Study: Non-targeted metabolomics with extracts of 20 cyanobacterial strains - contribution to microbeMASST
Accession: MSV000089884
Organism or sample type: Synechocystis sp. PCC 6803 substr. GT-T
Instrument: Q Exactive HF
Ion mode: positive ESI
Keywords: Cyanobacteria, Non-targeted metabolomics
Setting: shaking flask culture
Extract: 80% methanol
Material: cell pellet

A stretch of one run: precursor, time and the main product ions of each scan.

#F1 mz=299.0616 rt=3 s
51.9706:97 63.9570:130 73.0477:167 90.1262:104 268.9950:306 283.0490:190 285.0283:999

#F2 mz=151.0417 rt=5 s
67.0548:222 73.0475:469 75.0445:454 77.0234:188 81.0705:280 91.0578:552 93.0371:371 93.0547:383 95.0490:184 95.0862:573 105.0703:225 109.0656:248 109.1016:284 151.0419:999

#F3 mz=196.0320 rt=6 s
94.8176:490 196.0330:999

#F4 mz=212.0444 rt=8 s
126.9344:674 212.0464:999

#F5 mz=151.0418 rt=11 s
67.0551:154 73.0474:321 75.0267:245 75.0443:374 81.0704:293 91.0578:439 93.0371:246 93.0547:401 95.0860:424 105.0708:146 109.0653:193 109.1016:208 123.0810:198 151.0421:999

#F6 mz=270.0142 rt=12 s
73.0470:464 91.0574:311 267.9970:999

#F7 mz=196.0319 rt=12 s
102.2046:349 177.0087:389 185.7357:401 196.0339:999

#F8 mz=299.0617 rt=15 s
73.0472:250 91.0578:251 268.9997:196 285.0293:999

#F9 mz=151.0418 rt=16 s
73.0475:351 75.0267:220 81.0701:376 91.0578:269 93.0368:234 93.0544:402 95.0858:492 100.0783:134 105.0697:167 107.0852:147 123.0810:181 151.0417:999

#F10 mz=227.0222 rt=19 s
57.0704:228 58.0657:321 69.0704:322 83.0859:236 100.8573:174 113.9643:292 200.1169:221 210.9913:190 227.0207:999

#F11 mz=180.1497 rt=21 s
53.0802:54 116.9659:130 118.9631:93 137.1077:82 137.9863:84 153.1382:79 156.9763:113 162.1008:84 174.9856:999 180.1492:515

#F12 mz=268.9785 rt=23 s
55.6637:20 90.3442:17 91.0578:22 101.6014:20 112.2404:18 205.3132:23 266.9982:30 268.9775:999
